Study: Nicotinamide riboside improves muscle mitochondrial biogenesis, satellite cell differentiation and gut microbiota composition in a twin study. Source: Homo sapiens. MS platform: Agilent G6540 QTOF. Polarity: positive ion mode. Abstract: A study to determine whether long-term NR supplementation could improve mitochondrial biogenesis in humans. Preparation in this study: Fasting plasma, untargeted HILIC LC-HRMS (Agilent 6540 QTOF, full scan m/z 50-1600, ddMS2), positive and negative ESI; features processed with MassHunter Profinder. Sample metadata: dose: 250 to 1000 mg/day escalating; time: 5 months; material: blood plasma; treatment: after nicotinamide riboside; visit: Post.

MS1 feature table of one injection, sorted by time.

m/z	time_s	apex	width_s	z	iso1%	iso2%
483.406	463	5.1e2	10	-	-	-
311.310	463	3.9e2	5	-	-	-
227.170	464	5.4e2	5	-	-	-
195.185	464	6.3e2	24	-	-	-
210.160	464	5.5e2	23	-	-	-
225.131	465	7.7e2	31	-	-	-
325.202	465	5.0e2	14	-	-	-
157.169	465	4.3e2	21	-	-	-
130.159	465	2.1e3	29	-	-	-
244.191	465	8.0e2	30	-	-	-
165.111	465	4.4e2	21	-	-	-
924.013	465	4.3e2	19	-	-	-
708.506	466	5.7e2	21	-	-	-
333.298	466	5.1e2	8	-	-	-
168.123	467	6.1e2	14	-	-	-
395.356	467	4.9e2	29	-	-	-
377.325	467	4.8e2	31	-	-	-
628.504	468	4.3e2	5	-	-	-
142.947	468	4.1e2	7	-	-	-
413.267	469	5.3e2	12	-	-	-
125.986	469	8.0e2	12	-	-	-
584.473	469	4.5e2	7	-	-	-
251.186	469	4.3e2	11	-	-	-
358.369	469	3.9e2	7	-	-	-
663.454	470	1.5e3	67	-	-	-
527.438	470	4.6e2	6	-	-	-
203.064	470	5.1e2	30	-	-	-
538.539	471	4.8e2	22	-	-	-
380.336	472	7.2e2	32	-	-	-
378.321	472	4.9e2	3	-	-	-
312.325	472	3.8e2	12	-	-	-
395.168	472	4.6e2	20	-	-	-
243.288	472	4.6e2	6	-	-	-
112.039	473	5.5e2	9	-	-	-
243.286	473	5.2e2	7	-	-	-
325.202	473	4.4e2	6	-	-	-
527.432	473	5.5e2	6	-	-	-
707.488	473	4.2e2	15	-	-	-
350.326	474	9.4e2	18	-	-	-
182.985	474	8.6e2	14	-	-	-
437.341	474	5.9e2	10	-	-	-
128.081	474	4.1e2	9	-	-	-
162.126	474	4.1e2	16	-	-	-
308.298	475	4.6e2	4	-	-	-
279.162	475	4.4e2	4	-	-	-
424.364	475	8.9e2	39	-	-	-
600.471	475	4.7e2	9	-	-	-
111.055	476	5.6e2	7	-	-	-
239.148	476	4.9e2	13	-	-	-
339.345	476	2.0e3	59	-	-	-
382.883	476	1.2e3	4	-	-	-
537.535	476	9.8e2	9	-	-	-
262.889	476	7.4e2	4	-	-	-
146.081	476	6.9e2	7	-	-	-
384.401	476	6.2e2	26	-	-	-
486.857	476	6.2e2	4	-	-	-
212.141	476	5.8e2	6	-	-	-
142.939	477	1.5e3	7	-	-	-
366.911	477	1.3e3	3	-	-	-
160.061	477	9.4e2	2	-	-	-
675.676	477	8.2e2	7	-	-	-
371.865	477	6.3e2	4	-	-	-
470.880	477	5.5e2	2	-	-	-
249.109	477	5.3e2	4	-	-	-
450.887	477	4.7e2	2	-	-	-
276.195	478	9.0e2	9	-	-	-
239.081	478	5.0e2	10	-	-	-
202.998	478	5.9e2	6	-	-	-
234.949	478	5.4e2	7	-	-	-
493.963	478	5.2e2	5	-	-	-
340.350	478	4.8e2	11	-	-	-
257.221	478	4.2e2	6	-	-	-
358.094	478	4.0e2	5	-	-	-
195.148	478	3.8e2	5	-	-	-
308.914	479	7.7e2	8	-	-	-
147.077	479	4.2e2	8	-	-	-
243.289	479	4.0e2	9	-	-	-
236.947	479	3.8e2	7	-	-	-
664.456	480	8.2e2	51	-	-	-
218.976	480	7.1e2	11	-	-	-
392.288	480	1.7e3	36	-	-	-
226.178	480	5.7e2	10	-	-	-
145.075	480	5.3e2	7	-	-	-
222.113	481	1.3e3	9	-	-	-
428.336	481	4.8e2	16	-	-	-
243.206	481	4.0e2	7	-	-	-
394.165	482	1.1e3	22	-	-	-
226.159	482	7.2e2	26	-	-	-
199.131	482	7.0e2	22	-	-	-
346.010	483	7.4e2	12	-	-	-
227.174	483	7.3e2	45	-	-	-
336.324	483	7.1e2	12	-	-	-
103.050	483	4.6e2	20	-	-	-
615.487	483	4.0e2	5	-	-	-
122.054	483	1.2e3	24	-	-	-
243.287	484	6.9e2	20	-	-	-
177.956	485	5.8e2	7	-	-	-
336.321	485	5.3e2	3	-	-	-
229.199	486	5.9e2	10	-	-	-
203.064	486	3.9e2	12	-	-	-
193.973	486	6.8e2	7	-	-	-
123.088	487	4.1e2	7	-	-	-
516.820	487	1.1e3	6	-	-	-
556.442	487	7.1e2	16	1	37	-
427.889	487	6.8e2	10	-	-	-
195.149	487	5.0e2	7	-	-	-
156.114	487	4.4e2	5	-	-	-
140.917	488	6.2e2	2	-	-	-
422.834	488	5.6e2	5	-	-	-
453.889	488	5.0e2	7	-	-	-
259.938	488	4.1e2	4	-	-	-
344.875	489	2.3e3	5	-	-	-
84.959	489	2.2e3	6	-	-	-
474.835	489	2.0e3	3	-	-	-
64.015	489	2.0e3	8	-	-	-
578.792	489	1.5e3	4	-	-	-
604.789	489	1.2e3	3	-	-	-
296.970	489	5.9e2	6	-	-	-
412.863	489	4.9e2	5	-	-	-
376.296	489	4.1e2	4	-	-	-
322.286	489	3.8e2	9	-	-	-
359.903	489	1.9e3	6	-	-	-
682.752	489	7.2e2	4	-	-	-
188.918	489	6.7e2	10	-	-	-
571.460	489	4.2e2	30	-	-	-
199.144	489	3.9e2	3	-	-	-
307.911	490	8.7e2	4	-	-	-
614.483	490	6.7e2	18	-	-	-
439.382	490	5.2e2	25	-	-	-
542.821	490	4.2e2	4	-	-	-
452.824	490	4.2e2	6	-	-	-
311.315	490	3.8e2	9	-	-	-
552.790	491	7.1e2	5	-	-	-
490.823	491	3.9e2	5	-	-	-
282.905	491	1.4e3	13	-	-	-
386.863	491	8.9e2	10	-	-	-
516.825	491	5.5e2	4	-	-	-
157.170	491	4.2e2	16	-	-	-
114.054	491	3.9e2	6	-	-	-
323.932	492	1.1e3	10	-	-	-
307.916	492	7.7e2	3	-	-	-
316.321	492	6.4e2	7	-	-	-
413.265	492	5.3e2	24	-	-	-
212.144	493	7.4e2	18	-	-	-
168.016	493	6.1e2	7	-	-	-
90.935	494	6.3e2	4	-	-	-
350.888	494	4.7e2	3	-	-	-
123.055	494	4.6e2	20	-	-	-
395.359	494	4.0e2	9	-	-	-
350.326	495	8.9e2	22	-	-	-
336.326	495	5.8e2	4	-	-	-
454.851	495	4.2e2	9	-	-	-
239.146	495	4.9e2	6	-	-	-
408.368	496	9.6e2	37	-	-	-
322.286	496	4.7e2	6	-	-	-
226.179	496	3.8e2	4	-	-	-
193.974	497	1.0e3	16	-	-	-
393.290	497	5.4e2	16	-	-	-
136.930	497	5.3e2	12	-	-	-
364.341	497	5.1e2	22	-	-	-
129.979	497	4.1e2	7	-	-	-
354.929	497	4.0e2	3	-	-	-
218.982	498	9.3e2	23	-	-	-
177.957	498	9.2e2	4	-	-	-
312.362	498	6.1e2	6	-	-	-
483.407	498	5.6e2	7	-	-	-
325.201	498	3.9e2	29	-	-	-
152.947	499	8.1e2	5	-	-	-
428.340	500	5.6e2	20	-	-	-
195.184	500	5.5e2	10	-	-	-
210.158	501	4.3e2	6	-	-	-
428.336	502	5.2e2	20	-	-	-
437.345	502	4.9e2	7	-	-	-
428.383	502	4.1e2	9	-	-	-
211.002	502	5.7e2	17	-	-	-
226.158	502	5.2e2	10	-	-	-
137.070	502	4.5e2	4	-	-	-
308.292	502	4.3e2	12	-	-	-
114.066	502	3.9e2	10	-	-	-
182.983	503	5.0e2	10	-	-	-
145.985	503	7.3e2	15	-	-	-
378.980	504	1.4e3	4	-	-	-
322.284	504	5.7e2	8	-	-	-
378.323	504	4.0e2	16	-	-	-
199.132	505	7.6e2	15	-	-	-
462.932	505	5.3e2	2	-	-	-
395.358	505	4.7e2	6	-	-	-
284.295	505	8.5e2	26	-	-	-
584.473	505	6.3e2	7	-	-	-
271.918	505	6.3e2	9	-	-	-
214.253	505	5.2e2	6	-	-	-
565.568	505	5.1e2	12	-	-	-
369.383	505	3.8e2	10	-	-	-
708.511	506	6.5e2	21	1	40	-
235.000	507	1.5e3	8	-	-	-
239.148	507	5.3e2	16	-	-	-
157.132	508	4.8e2	5	-	-	-
316.321	508	5.1e2	16	-	-	-
114.055	508	4.0e2	5	-	-	-
208.135	509	9.0e2	8	-	-	-
139.049	509	4.4e2	18	-	-	-
225.131	509	7.3e2	14	-	-	-
157.170	509	4.8e2	9	-	-	-
212.142	510	6.6e2	13	-	-	-
239.081	512	5.2e2	7	-	-	-
325.201	512	4.4e2	8	-	-	-
707.491	512	4.4e2	9	-	-	-
538.541	512	4.3e2	8	-	-	-
185.130	512	3.9e2	6	-	-	-
708.505	513	5.9e2	23	-	-	-
208.133	513	6.2e2	18	-	-	-
203.064	513	5.7e2	16	-	-	-
115.087	514	5.2e2	5	-	-	-
226.159	514	6.5e2	12	-	-	-
394.164	515	8.4e2	46	-	-	-
168.015	515	3.8e2	13	-	-	-
413.264	516	4.3e2	18	-	-	-
223.215	517	3.9e2	6	-	-	-
229.199	517	4.4e2	27	-	-	-
243.287	517	4.1e2	11	-	-	-
378.321	517	4.0e2	10	-	-	-
129.102	518	5.4e2	28	-	-	-
664.457	519	8.3e2	89	-	-	-
211.002	519	4.6e2	19	-	-	-
271.916	519	4.0e2	14	-	-	-
512.416	519	8.9e2	7	1	32	-
142.097	519	7.8e2	16	-	-	-
112.039	519	5.2e2	19	-	-	-
151.035	519	4.3e2	6	-	-	-
261.960	520	4.5e2	7	-	-	-
124.039	520	4.3e2	11	-	-	-
123.055	521	5.8e2	15	-	-	-
114.091	521	4.7e2	18	-	-	-
242.219	521	3.8e2	3	-	-	-
709.512	522	3.8e2	14	-	-	-
369.382	522	3.8e2	12	-	-	-
199.136	522	4.7e2	5	-	-	-
364.341	524	6.3e2	21	-	-	-
148.111	524	4.0e2	14	-	-	-
145.985	524	5.8e2	32	-	-	-
325.199	524	4.2e2	6	-	-	-
347.016	524	3.9e2	5	-	-	-
203.065	525	3.8e2	9	-	-	-
229.198	525	5.9e2	5	-	-	-
395.357	525	4.5e2	9	-	-	-
139.049	525	4.0e2	15	-	-	-
675.675	526	4.9e2	34	-	-	-
312.363	527	6.2e2	21	-	-	-
210.160	527	4.2e2	5	-	-	-
614.483	528	5.4e2	14	-	-	-
103.050	528	4.7e2	18	-	-	-
244.192	529	9.1e2	15	-	-	-
237.233	529	6.8e2	10	-	-	-
358.366	529	6.4e2	10	-	-	-
199.131	529	6.3e2	12	-	-	-
137.070	529	5.2e2	8	-	-	-
123.084	530	8.0e2	11	-	-	-
226.182	530	4.7e2	11	-	-	-
584.472	530	4.4e2	9	-	-	-
565.567	530	4.4e2	23	-	-	-
239.151	531	4.0e2	8	-	-	-
243.289	531	3.9e2	13	-	-	-
104.070	531	7.6e2	15	-	-	-
428.336	531	6.5e2	15	-	-	-
340.355	531	4.7e2	6	-	-	-
924.014	531	4.1e2	8	-	-	-
336.325	532	6.8e2	18	-	-	-
212.142	532	4.4e2	6	-	-	-
439.382	533	5.4e2	7	-	-	-
322.285	533	3.8e2	3	-	-	-
512.415	533	6.9e2	17	-	-	-
147.056	533	4.4e2	4	-	-	-
208.133	534	7.8e2	5	-	-	-
393.292	535	5.3e2	10	-	-	-
483.407	535	3.9e2	17	-	-	-
218.983	535	7.3e2	10	-	-	-
226.159	535	4.8e2	14	-	-	-
538.537	535	4.1e2	16	-	-	-
141.958	536	1.0e3	6	-	-	-
123.088	536	5.2e2	4	-	-	-
145.076	536	5.2e2	9	-	-	-
628.499	536	3.8e2	3	-	-	-
276.195	536	1.0e3	12	-	-	-
212.144	536	5.3e2	4	-	-	-
395.354	536	4.4e2	6	-	-	-
124.039	537	3.8e2	12	-	-	-
429.402	538	5.1e2	8	-	-	-
226.179	538	4.8e2	15	-	-	-
288.290	538	1.2e3	18	-	-	-
103.050	538	5.1e2	7	-	-	-
413.266	538	4.6e2	26	-	-	-
273.255	538	4.6e2	16	-	-	-
139.051	538	4.3e2	21	-	-	-
239.150	539	5.2e2	8	-	-	-
237.232	539	5.9e2	21	-	-	-
136.930	539	3.8e2	17	-	-	-
235.092	540	4.6e2	9	-	-	-
540.447	540	4.5e2	35	-	-	-
600.468	540	4.3e2	30	-	-	-
658.509	540	4.0e2	7	-	-	-
225.132	541	5.9e2	22	-	-	-
924.007	541	4.7e2	9	-	-	-
393.289	541	3.9e2	3	-	-	-
347.015	542	4.6e2	8	-	-	-
193.977	542	4.5e2	5	-	-	-
218.984	542	7.6e2	17	-	-	-
565.568	542	4.8e2	16	-	-	-
151.035	542	4.2e2	7	-	-	-
708.509	543	7.0e2	41	-	-	-
137.071	543	6.2e2	9	-	-	-
123.055	543	5.6e2	10	-	-	-
308.292	544	5.4e2	6	-	-	-
157.170	544	4.3e2	12	-	-	-
212.143	544	4.1e2	12	-	-	-
312.361	546	5.2e2	13	-	-	-
556.441	547	5.1e2	23	-	-	-
600.465	547	4.0e2	5	-	-	-
336.322	548	9.7e2	13	-	-	-
243.287	548	4.0e2	4	-	-	-
178.124	549	3.8e2	4	-	-	-
272.234	549	4.7e2	8	-	-	-
275.933	549	3.8e2	4	-	-	-
346.008	550	5.9e2	9	-	-	-
226.160	550	5.1e2	6	-	-	-
358.367	550	4.2e2	10	-	-	-
394.166	550	8.0e2	9	-	-	-
226.181	550	5.5e2	14	-	-	-
325.200	550	4.0e2	16	-	-	-
214.918	551	4.5e2	12	-	-	-
103.049	551	3.9e2	11	-	-	-
284.295	552	6.8e2	12	-	-	-
279.160	553	6.6e2	25	-	-	-
104.070	553	7.8e2	5	-	-	-
199.130	553	6.1e2	7	-	-	-
556.440	553	5.2e2	36	-	-	-
437.346	555	8.6e2	13	-	-	-
312.362	555	6.3e2	11	-	-	-
512.416	555	6.2e2	41	-	-	-
227.175	555	6.1e2	20	-	-	-
211.003	555	4.3e2	13	-	-	-
243.288	555	4.3e2	4	-	-	-
452.395	556	6.8e2	24	-	-	-
340.350	556	5.5e2	27	-	-	-
193.974	556	5.3e2	15	-	-	-
165.112	557	5.3e2	12	-	-	-
103.050	557	4.9e2	4	-	-	-
527.435	558	4.5e2	10	-	-	-
395.166	558	3.8e2	9	-	-	-
354.334	558	3.9e2	6	-	-	-
157.169	559	4.8e2	13	-	-	-
393.292	559	4.6e2	21	-	-	-
310.309	560	9.1e2	6	-	-	-
208.134	560	8.0e2	27	-	-	-
145.984	560	4.7e2	11	-	-	-
111.055	560	5.4e2	14	-	-	-
182.985	561	1.3e3	5	-	-	-
129.102	561	5.7e2	35	-	-	-
308.293	561	4.3e2	16	-	-	-
203.064	562	4.3e2	6	-	-	-
428.335	563	6.1e2	4	-	-	-
346.009	563	4.6e2	15	-	-	-
235.093	563	5.5e2	24	-	-	-
284.293	564	6.2e2	9	-	-	-
251.185	564	4.3e2	9	-	-	-
339.345	564	2.2e3	103	-	-	-
195.149	564	5.8e2	8	-	-	-
229.198	565	6.0e2	14	-	-	-
237.230	565	5.5e2	6	-	-	-
168.124	566	8.4e2	4	-	-	-
380.337	566	6.3e2	37	-	-	-
336.327	566	5.1e2	7	-	-	-
199.133	566	4.9e2	9	-	-	-
114.091	566	3.9e2	5	-	-	-
227.176	567	7.2e2	9	-	-	-
145.985	567	5.7e2	53	-	-	-
136.931	567	4.8e2	10	-	-	-
162.125	568	4.6e2	6	-	-	-
310.310	568	9.6e2	13	-	-	-
237.233	568	6.4e2	22	-	-	-
364.337	569	4.2e2	7	-	-	-
143.117	569	4.2e2	15	-	-	-
225.131	569	5.1e2	21	-	-	-
185.127	569	4.5e2	5	-	-	-
195.186	570	8.0e2	11	-	-	-
538.539	571	4.1e2	24	-	-	-
384.400	571	7.9e2	9	-	-	-
382.378	572	1.2e3	10	-	-	-
565.568	572	4.1e2	24	-	-	-
209.139	572	4.6e2	2	-	-	-
227.171	573	7.9e2	4	-	-	-
193.929	573	5.1e2	6	-	-	-
226.180	573	4.5e2	18	-	-	-
347.016	574	5.1e2	4	-	-	-
146.080	574	4.9e2	11	-	-	-
157.133	574	3.9e2	4	-	-	-
199.141	574	4.1e2	3	-	-	-
235.000	575	1.2e3	4	-	-	-
199.129	575	7.0e2	10	-	-	-
123.087	575	5.3e2	8	-	-	-
123.055	575	4.8e2	13	-	-	-
